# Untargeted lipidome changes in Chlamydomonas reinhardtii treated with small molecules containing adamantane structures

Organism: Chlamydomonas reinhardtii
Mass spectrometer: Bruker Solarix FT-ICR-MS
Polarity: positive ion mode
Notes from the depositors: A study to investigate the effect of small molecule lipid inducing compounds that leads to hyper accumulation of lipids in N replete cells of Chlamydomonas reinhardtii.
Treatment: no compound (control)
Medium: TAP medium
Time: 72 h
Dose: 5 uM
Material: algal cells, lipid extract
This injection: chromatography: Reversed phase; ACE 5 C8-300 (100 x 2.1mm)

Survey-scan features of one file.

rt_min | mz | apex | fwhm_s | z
20.61 | 760.449 | 1.6e7 | 11 | 1
20.63 | 760.474 | 1.6e7 | 11 | 1
20.69 | 924.528 | 1.8e7 | 11 | 1
20.92 | 1507.813 | 7.5e7 | 4 | 1
20.93 | 381.246 | 4.0e7 | 4 | -
20.94 | 1508.688 | 1.8e7 | 4 | -
20.97 | 803.523 | 1.3e7 | 11 | 1
20.98 | 763.497 | 1.9e8 | 5 | -
20.98 | 762.346 | 7.4e7 | 3 | -
20.98 | 763.389 | 6.1e7 | 33 | -
20.98 | 830.559 | 3.9e7 | 11 | 1
20.98 | 254.171 | 2.7e7 | 4 | 3
20.98 | 926.555 | 2.0e7 | 9 | 1
20.98 | 830.422 | 1.9e7 | 30 | 1
20.98 | 1511.868 | 1.8e7 | 11 | 1
20.98 | 190.626 | 1.5e7 | 5 | -
20.99 | 926.463 | 1.4e7 | 7 | 1
20.99 | 583.425 | 1.4e7 | 19 | 1
20.99 | 754.091 | 1.3e7 | 25 | -
21.00 | 753.485 | 1.7e7 | 23 | 2
21.02 | 830.486 | 6.5e7 | 23 | 1
21.02 | 381.729 | 5.8e7 | 26 | 1
21.02 | 381.743 | 5.4e7 | 23 | -
21.02 | 803.454 | 1.4e7 | 17 | 1
21.02 | 926.521 | 1.4e7 | 6 | -
21.02 | 254.500 | 1.3e7 | 13 | -
21.02 | 382.229 | 1.3e7 | 27 | -
21.03 | 762.247 | 2.1e7 | 4 | -
21.03 | 415.252 | 1.6e7 | 26 | 2
21.04 | 381.245 | 2.7e8 | 7 | -
21.04 | 254.184 | 1.3e8 | 6 | -
21.05 | 1506.920 | 3.5e8 | 24 | 1
21.05 | 381.229 | 9.1e7 | 31 | -
21.05 | 190.637 | 2.5e7 | 8 | -
21.05 | 190.627 | 1.7e7 | 7 | -
21.06 | 381.256 | 1.6e8 | 5 | -
21.06 | 254.179 | 1.0e8 | 5 | -
21.06 | 254.173 | 7.5e7 | 5 | -
21.06 | 830.356 | 2.4e7 | 18 | 1
21.06 | 765.485 | 1.4e7 | 20 | -
21.07 | 762.447 | 2.2e9 | 3 | 1
21.07 | 830.534 | 8.8e7 | 21 | 1
21.07 | 381.292 | 2.4e7 | 5 | -
21.08 | 762.476 | 2.1e9 | 3 | -
21.08 | 753.553 | 1.2e7 | 5 | 2
21.09 | 2251.190 | 2.8e7 | 3 | -
21.10 | 1506.487 | 5.6e7 | 28 | 1
21.12 | 254.186 | 1.4e8 | 4 | -
21.12 | 753.378 | 5.0e7 | 18 | 2
21.12 | 1507.299 | 3.6e7 | 9 | 1
21.12 | 381.785 | 1.4e7 | 19 | -
21.12 | 753.321 | 1.4e7 | 17 | 1
21.13 | 763.475 | 7.8e8 | 17 | -
21.13 | 762.536 | 2.6e8 | 3 | -
21.13 | 381.266 | 2.1e8 | 5 | -
21.13 | 762.392 | 2.1e8 | 19 | -
21.13 | 381.285 | 1.0e8 | 3 | 1
21.13 | 254.176 | 8.4e7 | 4 | -
21.13 | 381.772 | 3.7e7 | 8 | -
21.13 | 254.193 | 3.7e7 | 3 | -
21.13 | 254.168 | 3.3e7 | 20 | -
21.13 | 1507.573 | 3.0e7 | 10 | -
21.13 | 1509.710 | 2.9e7 | 15 | 1
21.13 | 190.642 | 2.3e7 | 3 | -
21.13 | 254.521 | 1.8e7 | 7 | -
21.13 | 1508.220 | 1.7e7 | 8 | 1
21.13 | 753.592 | 1.2e7 | 25 | -
21.14 | 254.183 | 1.4e8 | 5 | -
21.14 | 190.637 | 2.6e7 | 5 | -
21.15 | 1506.700 | 2.2e8 | 15 | 1
21.15 | 1506.278 | 5.8e7 | 16 | -
21.15 | 764.336 | 1.9e7 | 21 | 1
21.17 | 753.931 | 3.2e7 | 17 | -
21.17 | 190.625 | 1.6e7 | 6 | -
21.19 | 762.445 | 1.9e9 | 10 | -
21.19 | 381.255 | 1.5e8 | 9 | -
21.19 | 763.415 | 4.5e7 | 7 | -
21.19 | 502.305 | 1.2e7 | 16 | 3
21.20 | 254.178 | 9.9e7 | 11 | -
21.20 | 753.432 | 3.4e7 | 17 | 1
21.22 | 254.173 | 7.5e7 | 10 | -
21.22 | 1508.490 | 3.0e7 | 30 | -
21.22 | 2251.162 | 2.9e7 | 9 | -
21.22 | 254.161 | 2.0e7 | 10 | 3
21.22 | 190.627 | 2.0e7 | 12 | -
21.22 | 190.630 | 1.9e7 | 9 | -
21.22 | 190.633 | 1.8e7 | 17 | -
21.22 | 2254.157 | 1.7e7 | 11 | -
21.22 | 152.506 | 1.2e7 | 8 | -
21.23 | 381.271 | 9.7e7 | 9 | 1
21.23 | 762.554 | 5.7e7 | 14 | -
21.23 | 762.302 | 4.4e7 | 7 | -
21.24 | 254.187 | 1.4e8 | 3 | -
21.24 | 764.482 | 8.2e7 | 19 | -
21.24 | 190.638 | 2.4e7 | 9 | -
21.24 | 254.521 | 2.2e7 | 4 | -
21.24 | 803.501 | 1.8e7 | 25 | -
21.24 | 762.254 | 1.8e7 | 8 | 3
21.24 | 830.448 | 1.3e7 | 17 | 1
21.25 | 381.295 | 1.8e7 | 3 | -
21.27 | 254.184 | 7.9e7 | 3 | -
21.27 | 764.444 | 6.5e7 | 25 | -
21.28 | 381.278 | 5.5e7 | 3 | -
21.28 | 762.620 | 1.7e7 | 9 | -
21.29 | 1509.932 | 7.7e7 | 25 | -
21.29 | 803.455 | 1.4e7 | 8 | 1
21.32 | 763.497 | 1.8e8 | 3 | -
21.37 | 1508.825 | 4.8e7 | 10 | 1
21.43 | 952.564 | 1.4e7 | 11 | 1
21.48 | 1510.700 | 1.5e7 | 11 | 1
21.50 | 1510.938 | 7.7e7 | 10 | 1
21.50 | 765.450 | 4.7e7 | 6 | 1
21.50 | 1510.511 | 2.2e7 | 11 | 3
21.50 | 1511.515 | 1.9e7 | 9 | 3
21.53 | 765.486 | 5.7e7 | 13 | 1
21.70 | 738.493 | 2.6e7 | 7 | 1
21.71 | 766.467 | 1.3e7 | 11 | -
21.73 | 928.517 | 7.0e7 | 7 | 1
21.74 | 928.406 | 3.2e7 | 10 | 1
21.74 | 790.500 | 2.2e7 | 5 | -
21.74 | 1674.869 | 1.3e7 | 8 | 1
21.75 | 928.565 | 1.0e8 | 9 | 1
21.75 | 929.480 | 2.7e7 | 5 | 1
21.75 | 1484.926 | 1.7e7 | 9 | 1
21.75 | 464.254 | 1.5e7 | 11 | 2
21.77 | 764.401 | 9.4e7 | 21 | -
21.78 | 1674.994 | 2.3e7 | 11 | 1
21.79 | 765.488 | 8.9e7 | 7 | -
21.81 | 1510.842 | 8.0e7 | 7 | -
21.81 | 1515.896 | 1.3e7 | 13 | 1
21.84 | 832.574 | 2.1e7 | 10 | 1
21.85 | 1510.517 | 4.2e7 | 12 | 1
21.85 | 832.544 | 3.0e7 | 11 | 1
21.85 | 382.271 | 2.8e7 | 9 | -
21.85 | 832.499 | 2.5e7 | 10 | 1
21.85 | 382.288 | 1.6e7 | 11 | 2
21.85 | 791.504 | 1.2e7 | 14 | 1
21.86 | 764.484 | 7.4e8 | 8 | -
21.86 | 764.454 | 5.0e8 | 9 | 1
21.86 | 1510.941 | 3.0e8 | 10 | 1
21.86 | 765.513 | 1.7e8 | 14 | -
21.86 | 382.249 | 8.0e7 | 10 | 2
21.86 | 765.404 | 5.9e7 | 17 | -
21.86 | 382.277 | 4.1e7 | 5 | 1
21.86 | 1536.963 | 2.1e7 | 10 | 1
21.86 | 254.852 | 1.6e7 | 5 | -
21.86 | 755.393 | 1.4e7 | 9 | 2
21.86 | 755.497 | 1.4e7 | 10 | 2
21.86 | 254.858 | 1.4e7 | 8 | -
21.86 | 585.439 | 1.3e7 | 14 | 1
21.86 | 382.297 | 1.2e7 | 8 | -
21.87 | 790.460 | 1.3e7 | 11 | 1
21.88 | 254.843 | 2.7e7 | 9 | -
21.89 | 382.236 | 6.5e7 | 17 | 2
21.89 | 790.522 | 2.5e7 | 11 | 1
21.89 | 254.848 | 2.4e7 | 9 | -
21.90 | 1510.838 | 6.6e7 | 3 | -
21.95 | 1580.942 | 2.7e7 | 7 | 1
21.95 | 724.495 | 2.5e7 | 11 | 1
21.96 | 834.440 | 4.7e7 | 8 | 1
21.96 | 835.492 | 2.8e7 | 5 | -
21.96 | 417.233 | 1.6e7 | 9 | 2
21.98 | 834.512 | 6.5e7 | 7 | 1
21.98 | 834.383 | 3.0e7 | 9 | 1
21.99 | 790.500 | 3.6e7 | 11 | -
22.10 | 954.579 | 1.7e7 | 25 | -
22.17 | 1514.968 | 3.1e7 | 9 | 1
22.18 | 383.242 | 2.8e7 | 12 | 2
22.19 | 766.522 | 1.0e8 | 12 | 1
22.19 | 766.496 | 9.4e7 | 9 | 1
22.19 | 766.415 | 5.8e7 | 12 | 1
22.20 | 766.452 | 4.0e7 | 9 | 1
22.21 | 767.480 | 3.6e7 | 12 | 1
22.21 | 1508.932 | 2.6e7 | 9 | 1
22.21 | 1508.824 | 1.4e7 | 9 | 1
22.27 | 760.489 | 3.0e7 | 13 | 1
22.27 | 760.442 | 2.5e7 | 7 | 1
22.27 | 1502.897 | 2.0e7 | 9 | 1
22.28 | 760.382 | 1.8e7 | 12 | 1
22.40 | 767.497 | 1.4e7 | 7 | -
22.43 | 930.541 | 1.0e8 | 5 | 1
22.45 | 930.580 | 1.8e8 | 11 | 1
22.45 | 930.421 | 6.3e7 | 11 | 1
22.45 | 767.482 | 2.5e7 | 5 | -
22.46 | 465.262 | 2.7e7 | 12 | 2
22.46 | 907.453 | 2.2e7 | 7 | 1
22.46 | 903.494 | 1.4e7 | 9 | 1
22.48 | 930.494 | 9.5e7 | 9 | 1
22.48 | 465.280 | 1.7e7 | 9 | 2
22.50 | 1020.642 | 1.6e7 | 13 | 1
22.52 | 903.532 | 5.9e7 | 13 | 1
22.52 | 792.538 | 3.3e7 | 10 | 1
22.53 | 1679.030 | 1.8e7 | 13 | 1
22.53 | 792.421 | 1.2e7 | 11 | 1
22.55 | 903.450 | 1.7e7 | 14 | 1
22.55 | 1540.987 | 1.2e7 | 9 | 1
22.57 | 766.525 | 1.8e8 | 16 | -
22.57 | 910.511 | 3.3e7 | 10 | 1
22.59 | 910.416 | 1.6e7 | 33 | -
22.61 | 1514.978 | 9.7e7 | 9 | 1
